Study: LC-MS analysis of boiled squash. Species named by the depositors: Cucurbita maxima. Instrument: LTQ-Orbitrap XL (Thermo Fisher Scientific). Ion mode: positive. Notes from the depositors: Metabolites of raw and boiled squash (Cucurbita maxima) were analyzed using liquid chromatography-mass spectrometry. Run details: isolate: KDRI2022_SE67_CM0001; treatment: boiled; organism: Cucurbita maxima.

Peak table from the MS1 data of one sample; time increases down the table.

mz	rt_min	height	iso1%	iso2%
1467.044	45.42	6.3e4	-	-
487.166	45.42	6.2e4	18	-
337.274	45.45	6.9e4	-	-
570.807	45.47	6.4e4	-	-
1360.740	45.55	1.0e5	102	-
235.168	45.55	9.1e4	-	-
534.936	45.55	7.6e4	-	-
782.535	45.60	6.7e4	-	-
1468.047	45.60	6.4e4	48	19
758.560	45.62	2.5e5	-	-
295.227	45.65	5.7e4	-	-
782.604	45.70	6.7e4	-	-
235.189	45.70	6.1e4	-	-
316.285	45.75	3.3e5	18	-
235.169	45.80	8.4e4	-	-
670.429	45.87	7.4e4	50	-
235.175	45.92	2.0e5	-	-
376.027	45.92	6.9e4	-	-
1104.614	45.92	6.2e4	63	32
518.322	45.97	1.7e5	30	-
235.191	45.97	9.3e4	-	-
534.936	45.99	7.5e4	-	-
1277.903	45.99	6.2e4	64	33
776.233	46.17	1.9e5	-	-
378.046	46.17	8.9e4	-	-
485.287	46.17	6.0e4	-	-
235.185	46.19	3.8e5	-	-
235.175	46.19	2.6e5	-	-
235.175	46.19	2.4e5	-	-
378.042	46.19	1.7e5	-	-
376.026	46.19	7.4e4	-	-
583.415	46.24	7.9e4	41	-
535.271	46.24	7.1e4	-	-
544.337	46.26	5.7e4	-	-
144.982	46.64	3.8e5	4	-
235.176	46.64	2.2e5	-	-
1158.010	46.66	6.1e4	-	-
711.496	46.69	3.1e5	-	-
777.233	46.69	9.8e4	-	-
1158.344	46.69	6.1e4	-	-
235.176	46.74	2.1e5	-	-
782.544	46.74	6.5e4	-	-
781.188	46.76	9.4e4	55	-
1390.844	46.79	2.4e5	-	-
378.043	46.79	1.4e5	-	-
717.526	46.79	1.4e5	-	-
778.229	46.79	7.4e4	40	-
383.204	46.81	1.2e5	18	-
235.169	46.94	1.2e5	17	-
782.533	46.94	6.3e4	-	-
712.500	46.99	1.4e5	-	-
235.175	47.01	3.1e5	-	-
803.539	47.01	2.1e5	-	-
236.178	47.01	1.7e5	-	-
378.043	47.01	1.7e5	-	-
1201.698	47.01	1.2e5	47	-
376.046	47.01	1.1e5	14	-
1392.850	47.01	9.2e4	37	-
376.029	47.01	8.8e4	-	-
1493.059	47.01	8.3e4	-	-
1388.828	47.01	7.5e4	101	-
782.593	47.01	7.2e4	-	-
782.542	47.01	7.1e4	60	-
118.086	47.11	7.9e4	-	-
235.162	47.11	6.3e4	-	-
235.198	47.11	5.7e4	-	-
716.523	47.21	3.6e5	-	-
235.175	47.21	2.7e5	-	-
235.185	47.26	2.8e5	-	-
541.334	47.26	5.9e4	28	-
1201.196	47.31	9.7e4	-	-
1202.200	47.42	9.9e4	37	-
235.190	47.60	7.0e4	-	-
279.159	47.65	1.2e5	16	-
1494.063	47.65	6.6e4	-	-
1391.847	47.67	2.0e5	-	-
802.536	47.78	4.8e5	-	-
1110.625	47.78	7.7e4	125	-
820.526	47.80	7.3e4	-	-
297.242	47.85	7.6e4	16	-
657.412	48.01	1.8e5	42	12
617.420	48.01	6.4e4	40	-
235.192	48.03	9.4e4	16	-
376.029	48.03	5.7e4	-	-
378.025	48.03	5.5e4	-	-
283.263	48.11	1.6e5	19	-
236.178	48.18	1.6e5	-	-
770.460	48.18	1.0e5	45	-
235.175	48.21	2.6e5	-	-
376.026	48.21	8.0e4	-	-
235.168	48.26	8.1e4	17	-
636.424	48.41	7.7e4	34	-
544.337	48.47	1.2e5	27	-
338.342	48.52	9.6e4	-	-
376.027	48.52	7.8e4	-	-
376.024	48.52	6.0e4	-	-
583.414	48.54	9.5e4	50	-
235.190	48.54	9.0e4	-	-
226.159	48.67	1.8e5	16	-
378.043	48.72	1.3e5	-	-
235.185	48.74	2.8e5	-	-
565.404	48.74	1.5e5	45	10
376.046	48.74	9.5e4	-	-
235.175	48.77	2.5e5	-	-
235.191	48.77	1.0e5	-	-
1072.223	48.77	6.9e4	189	-
872.539	48.77	5.6e4	-	-
769.499	48.84	1.1e5	-	-
235.176	48.95	2.5e5	-	-
599.503	48.95	1.3e5	-	-
235.162	48.95	5.5e4	-	-
376.049	48.97	7.8e4	16	-
376.027	49.00	8.1e4	-	-
658.407	49.05	5.9e4	40	-
512.416	49.25	6.1e4	30	-
403.232	49.30	3.0e5	21	-
600.418	49.33	1.3e5	-	-
235.169	49.33	1.2e5	14	-
376.026	49.46	6.9e4	-	-
473.345	49.46	6.7e4	-	-
468.389	49.46	5.9e4	-	-
327.271	49.48	1.9e5	-	-
556.442	49.48	6.2e4	29	-
378.024	49.48	5.9e4	-	-
285.298	49.53	2.5e5	9	-
1287.708	49.56	1.7e5	58	25
324.290	49.59	1.3e5	21	-
429.318	49.61	1.0e5	-	-
409.274	49.61	8.1e4	28	-
959.571	49.61	5.7e4	-	-
527.183	49.64	3.2e5	29	7
228.232	49.64	2.6e5	14	-
489.227	49.64	2.0e5	29	-
506.254	49.64	1.9e5	38	-
864.258	49.64	1.1e5	46	83
1097.501	49.64	1.0e5	70	-
235.187	49.74	2.0e5	-	-
235.191	49.79	1.1e5	-	-
385.292	49.79	9.4e4	23	-
132.102	49.82	2.5e5	6	-
617.420	49.82	1.5e5	37	-
235.171	49.82	8.3e4	14	-
235.175	49.84	3.2e5	-	-
376.027	49.84	9.8e4	-	-
534.936	49.84	9.5e4	-	-
1256.819	49.84	5.8e4	65	-
821.406	49.95	2.2e5	-	-
655.376	49.95	5.8e4	-	-
655.397	49.97	4.7e5	37	10
599.409	49.97	4.1e5	41	8
615.404	49.97	1.5e5	30	-
1255.816	49.97	7.6e4	-	-
235.169	50.00	9.4e4	-	-
235.163	50.00	5.7e4	-	-
463.130	50.07	8.1e4	-	-
310.310	50.10	1.0e5	23	-
581.399	50.10	9.8e4	-	-
235.174	50.26	2.8e5	-	-
378.043	50.26	1.4e5	-	-
376.026	50.26	8.8e4	-	-
350.266	50.28	9.0e4	23	-
235.170	50.33	7.9e4	-	-
341.266	50.41	7.2e4	-	-
512.416	50.41	6.2e4	23	-
409.274	50.43	1.1e5	29	-
623.407	50.49	5.0e5	42	-
235.175	50.49	2.4e5	-	-
583.414	50.49	1.4e5	-	-
235.170	50.49	1.0e5	16	-
378.022	50.54	6.0e4	-	-
584.418	50.56	6.2e4	-	-
473.345	50.59	7.6e4	26	-
468.389	50.59	5.6e4	23	-
930.615	50.61	9.2e4	57	18
376.027	50.61	7.7e4	-	-
1095.858	50.61	7.6e4	42	-
755.460	50.61	6.1e4	-	-
936.574	50.64	1.9e5	-	-
935.570	50.72	3.9e5	-	-
619.437	50.72	7.6e4	-	-
391.284	50.74	3.6e5	25	-
413.266	50.74	1.6e5	-	-
589.483	50.74	1.2e5	39	-
937.577	50.74	7.9e4	18	-
441.300	50.74	7.5e4	24	-
378.047	50.74	7.0e4	-	-
601.425	50.74	5.8e4	34	-
693.418	50.77	1.4e5	42	-
429.318	50.77	1.2e5	23	-
235.168	50.87	5.6e4	-	-
385.292	50.92	2.4e5	18	-
663.465	50.92	8.6e4	-	-
380.337	50.92	6.5e4	-	-
235.175	50.95	2.6e5	-	-
658.510	50.95	9.1e4	39	-
1023.781	50.97	8.0e4	-	-
1080.552	50.97	5.9e4	-	-
908.538	51.00	2.5e5	30	10
728.523	51.00	2.4e5	-	-
1094.855	51.00	1.0e5	-	-
